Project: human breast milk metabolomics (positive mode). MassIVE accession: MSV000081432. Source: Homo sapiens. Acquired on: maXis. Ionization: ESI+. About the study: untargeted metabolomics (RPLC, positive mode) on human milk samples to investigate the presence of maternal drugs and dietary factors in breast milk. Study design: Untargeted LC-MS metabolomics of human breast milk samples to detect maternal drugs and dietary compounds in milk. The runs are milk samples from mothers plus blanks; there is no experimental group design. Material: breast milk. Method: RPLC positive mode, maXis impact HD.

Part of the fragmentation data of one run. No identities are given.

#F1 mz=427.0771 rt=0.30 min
- Big peaks (over 30%): 170.9965, 261.0286, 279.0404
- Mid-size peaks (10 to 30%): 98.9748, 110.9728, 159.0010, 177.0062, 182.9967, 189.0080, 201.0086, 219.0201, 237.0267, 263.0343, 280.0448, 297.0485, 321.0483, 365.1076, 366.1036

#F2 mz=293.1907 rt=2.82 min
- Big peaks (over 30%): 102.0906, 145.0499, 202.1072
- Mid-size peaks (10 to 30%): 81.0687, 84.0803, 101.0240, 123.1164, 128.1063, 146.0544, 228.1263
- Small peaks (up to 10%): 79.0558, 95.0821, 99.0434, 103.0941, 124.1199, 184.1677, 193.1374, 203.1118

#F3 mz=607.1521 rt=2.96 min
- Big peaks (over 30%): 301.0730
- Mid-size peaks (10 to 30%): 302.0755, 329.0691
- Small peaks (up to 10%): 174.0881, 185.9200, 213.0221, 237.0514, 252.8951, 288.9445, 303.0733, 314.0848, 314.9908, 336.9267, 348.1622, 351.0352, 429.9237, 489.0052, 494.8293

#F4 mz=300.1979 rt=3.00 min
- Big peaks (over 30%): 143.0929, 145.0492, 159.0651, 202.1053, 216.1218
- Mid-size peaks (10 to 30%): 84.0811, 85.0675, 99.0453, 102.0933, 112.9042, 113.0585, 115.0384, 123.1149, 124.1195, 126.0521, 160.0669, 227.1390, 245.1491

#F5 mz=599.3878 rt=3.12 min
- Big peaks (over 30%): 102.0900, 216.1230, 298.1988, 599.3898
- Mid-size peaks (10 to 30%): 84.0822, 123.1171, 124.1195, 184.1676, 202.1093, 217.1323, 302.1933, 324.2169, 385.2708, 386.2680, 386.3540, 416.2265
- Small peaks (up to 10%): 128.1063, 166.1561

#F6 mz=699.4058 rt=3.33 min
- Big peaks (over 30%): 202.1085, 216.1241, 485.2852, 699.4078
- Mid-size peaks (10 to 30%): 123.1167, 176.0914, 203.1094, 217.1250, 228.1269, 284.1889, 286.1868, 298.2048, 324.2151, 499.2979
- Small peaks (up to 10%): 184.9831, 239.9891, 581.3817, 592.6060

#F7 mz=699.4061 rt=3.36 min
- Big peaks (over 30%): 202.1072, 699.4086
- Mid-size peaks (10 to 30%): 145.0488, 216.1223, 217.1219, 228.1206, 284.1858, 299.2133, 485.2936, 486.2886, 567.3571
- Small peaks (up to 10%): 285.1831, 367.2625, 387.2767, 416.2332, 499.3004, 562.9102, 566.1006

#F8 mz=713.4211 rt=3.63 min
- Big peaks (over 30%): 216.1226, 298.2054, 499.3035
- Mid-size peaks (10 to 30%): 96.1040, 123.1161, 176.0945, 188.8668, 208.2501, 212.2247, 215.0663, 217.1242, 218.1293, 228.1264, 299.2051, 331.9243, 389.0587, 407.3080, 713.4214

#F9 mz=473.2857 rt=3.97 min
- Big peaks (over 30%): 102.0911, 473.2878
- Mid-size peaks (10 to 30%): 103.1002, 123.1161, 139.0094, 140.1484, 156.1410, 157.0756, 241.1702, 256.0912, 256.9636, 266.9156, 298.1634, 319.0571, 382.9311
- Small peaks (up to 10%): 125.0959, 213.1320, 298.9191

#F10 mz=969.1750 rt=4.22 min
- Big peaks (over 30%): 333.0616, 355.0418, 659.1014, 660.0971
- Mid-size peaks (10 to 30%): 285.1857, 311.0800, 334.0595, 356.0659, 385.0452, 578.1349, 584.0342, 612.9521, 658.1168, 659.2189, 661.1060, 698.0635, 808.7567, 938.8998

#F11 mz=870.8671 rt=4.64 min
- Big peaks (over 30%): 114.0912, 120.0806, 129.1032, 142.0853
- Mid-size peaks (10 to 30%): 86.0937, 110.0710, 136.0786, 159.0907, 172.0521, 173.1269, 187.1462, 195.0874, 199.1809, 207.1127, 240.1359, 257.1180, 329.1595, 439.7595

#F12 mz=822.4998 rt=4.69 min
- Big peaks (over 30%): 110.0702, 120.0808, 129.1020, 257.1115, 328.1512
- Mid-size peaks (10 to 30%): 84.0475, 84.0801, 114.0919, 142.0877, 159.0885, 187.1436, 216.1389, 240.1371, 242.1470, 278.1237, 282.1444, 315.1765, 392.1523

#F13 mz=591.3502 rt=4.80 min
- Big peaks (over 30%): 278.1907
- Mid-size peaks (10 to 30%): 233.1324, 279.1937
- Small peaks (up to 10%): 105.0698, 117.0689, 234.1359

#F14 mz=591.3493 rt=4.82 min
- Big peaks (over 30%): 278.1907, 279.1934
- Mid-size peaks (10 to 30%): 191.0837, 233.1334
- Small peaks (up to 10%): 76.8967, 91.0574, 105.0679, 117.0688, 129.0735, 134.9913, 135.8866, 233.1862, 234.1383, 272.0438, 277.8912, 279.2476, 280.2075, 291.9662

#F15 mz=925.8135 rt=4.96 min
- Big peaks (over 30%): 120.0795, 136.0761, 183.1495, 211.1449, 226.1187, 322.1783, 453.2401, 922.0018
- Mid-size peaks (10 to 30%): 129.1017, 173.1291, 201.1272, 212.1433, 219.1467, 268.1651, 315.1700, 327.1690, 426.2321, 922.0635

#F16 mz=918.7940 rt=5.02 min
- Big peaks (over 30%): 110.0716, 115.0857, 129.1059, 169.1313, 183.1475, 198.1229, 226.1207, 233.1276, 268.1272, 326.1785, 368.2235, 890.6375, 905.4737
- Mid-size peaks (10 to 30%): 169.0999, 181.0962, 480.3232, 629.3267, 716.3607

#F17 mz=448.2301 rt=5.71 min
- Big peaks (over 30%): 133.0648
- Mid-size peaks (10 to 30%): 105.0688, 134.0648
- Small peaks (up to 10%): 83.0472, 106.0762, 123.0809, 151.0722, 174.8992, 218.1673, 223.0864, 243.9437, 250.9290, 280.1256, 283.9949, 297.1311, 305.2206, 335.2388, 344.8867

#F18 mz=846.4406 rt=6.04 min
- Big peaks (over 30%): 119.0855, 135.0812, 281.1369, 415.2108, 437.1934
- Mid-size peaks (10 to 30%): 120.0893, 129.0547, 177.0930, 187.9387, 248.0838, 282.1469, 417.2219, 438.1926, 557.2801, 675.8672, 786.7348
- Small peaks (up to 10%): 343.1606, 751.4008

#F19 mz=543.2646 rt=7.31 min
- Big peaks (over 30%): 233.1915
- Mid-size peaks (10 to 30%): 156.0100, 164.9233, 165.0965, 234.1936, 273.2157, 302.1414, 304.9012, 349.0974, 393.8257, 403.8974, 543.2635
- Small peaks (up to 10%): 121.0673, 134.0967, 139.0751, 149.1390, 258.9337, 356.7979

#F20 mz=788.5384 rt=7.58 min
- Big peaks (over 30%): 184.0734
- Mid-size peaks (10 to 30%): 603.5311, 604.5461
- Small peaks (up to 10%): 73.9926, 96.9223, 99.0909, 140.0708, 147.0320, 170.0204, 185.0757, 263.2407, 360.8681, 491.8352, 530.5704, 554.8158, 603.6074, 653.7280, 658.0196

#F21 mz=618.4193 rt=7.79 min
- Big peaks (over 30%): 133.0853, 139.0373, 186.9191, 205.1149, 209.1198, 223.9718, 247.2056, 284.2962, 291.2351, 291.9316, 299.2108, 308.8427, 350.9150, 455.9812, 466.8250, 477.9889, 540.0081, 573.4087

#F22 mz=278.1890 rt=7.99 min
- Big peaks (over 30%): 149.0246
- Mid-size peaks (10 to 30%): 105.0714, 121.0259, 129.0700, 131.9689, 141.0677, 150.0278, 179.0829, 191.0835
- Small peaks (up to 10%): 117.9722, 121.0449, 121.1018, 123.1201, 155.0839, 178.0806, 180.0098, 192.0876, 264.1348

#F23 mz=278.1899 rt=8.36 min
- Big peaks (over 30%): 149.0228
- Mid-size peaks (10 to 30%): 121.0295, 121.0645, 142.0832, 150.0271, 201.0668, 204.0430, 217.0969, 218.1117, 265.1306
- Small peaks (up to 10%): 111.0573, 135.9745, 175.1148, 177.0879, 177.9858, 191.0997, 191.1464, 205.1023

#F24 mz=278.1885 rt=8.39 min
- Big peaks (over 30%): 149.0234
- Mid-size peaks (10 to 30%): 106.0250, 122.0353, 134.0688, 148.9811, 191.0858, 201.0442, 218.1114, 233.1272
- Small peaks (up to 10%): 108.0425, 119.0866, 189.0688, 204.0855, 222.0720, 224.8712, 231.1172, 261.1289, 262.1578

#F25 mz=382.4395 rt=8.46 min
- Big peaks (over 30%): 184.0732, 264.2672, 382.4393
- Mid-size peaks (10 to 30%): 107.0839, 113.0627, 214.2521, 298.8056
- Small peaks (up to 10%): 110.1083, 122.1101, 125.0011, 151.1459, 191.1712, 203.8841, 212.2391, 264.9236, 271.1263, 279.1118, 367.2893

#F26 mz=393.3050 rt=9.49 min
- Big peaks (over 30%): 149.0267
- Mid-size peaks (10 to 30%): 150.0299, 393.3079
- Small peaks (up to 10%): 47.0768, 97.0709, 115.9685, 121.1062, 123.1184, 146.0889, 152.1500, 158.9702, 159.0037, 161.0951, 167.0352, 167.0540, 168.8694, 281.1786, 305.2507

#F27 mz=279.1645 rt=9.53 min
- Big peaks (over 30%): 149.0270, 150.0276
- Mid-size peaks (10 to 30%): 79.0573, 123.0832, 133.0997, 155.0963, 178.0801, 179.0903, 191.0875, 203.0894, 205.1068, 232.8811
- Small peaks (up to 10%): 117.0731, 121.0363, 132.1542, 166.0758, 188.0435, 204.0982

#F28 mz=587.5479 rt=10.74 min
- Big peaks (over 30%): 587.5481
- Mid-size peaks (10 to 30%): 277.1428
- Small peaks (up to 10%): 112.1094, 131.0343, 148.9860, 158.9651, 173.0979, 176.9717, 213.0044, 232.9798, 242.2238, 297.0661, 337.1926, 366.1056, 421.2581, 459.3357, 523.1922, 543.4730

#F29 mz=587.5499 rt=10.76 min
- Big peaks (over 30%): 587.5497
- Mid-size peaks (10 to 30%): 99.0594, 249.2352
- Small peaks (up to 10%): 73.8902, 83.9202, 175.0968, 193.1280, 213.0163, 217.2029, 281.0020, 291.0163, 312.9410, 317.0016, 380.1981, 382.2202, 425.1396, 429.1987, 456.2147

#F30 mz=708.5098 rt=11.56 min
- Big peaks (over 30%): 495.2653, 496.2667, 551.3266, 552.3264, 607.3903, 608.3927, 663.4490, 664.4573
- Mid-size peaks (10 to 30%): 383.1389, 439.2024, 497.2747, 553.3308, 553.3429, 609.3959, 665.4593
- Small peaks (up to 10%): 101.0655, 363.1634, 665.5511

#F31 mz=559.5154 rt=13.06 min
- Big peaks (over 30%): 559.5179
- Mid-size peaks (10 to 30%): 557.4439
- Small peaks (up to 10%): 87.0426, 90.9752, 148.9827, 150.9923, 163.1121, 211.1000, 217.0842, 252.9710, 272.0769, 293.2179, 297.1248, 347.0949, 347.1690, 393.8930, 420.8183, 444.2403

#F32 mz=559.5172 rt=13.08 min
- Big peaks (over 30%): 559.5140
- Small peaks (up to 10%): 95.0485, 141.0745, 153.0505, 189.0057, 221.1130, 249.1464, 255.0897, 315.1662, 323.1636, 324.3403, 338.0174, 349.1669, 428.8513, 477.4458, 515.3502, 555.5593, 557.3599

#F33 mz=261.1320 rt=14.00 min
- Big peaks (over 30%): 261.1324
- Mid-size peaks (10 to 30%): 91.0575, 161.0941, 189.0898
- Small peaks (up to 10%): 48.0565, 53.0268, 109.0518, 144.1067, 167.0766, 174.0678, 183.0930, 184.1307, 188.0899, 202.1292, 204.1720, 205.0905, 206.1223, 259.1107

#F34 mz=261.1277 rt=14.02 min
- Big peaks (over 30%): 261.1279
- Mid-size peaks (10 to 30%): 107.0847, 133.1024, 161.0956, 164.1060
- Small peaks (up to 10%): 95.0495, 101.0584, 115.9649, 133.0611, 146.0686, 189.0859, 192.1321, 205.1154, 206.1176, 220.1765, 245.1493, 259.1159, 259.1980
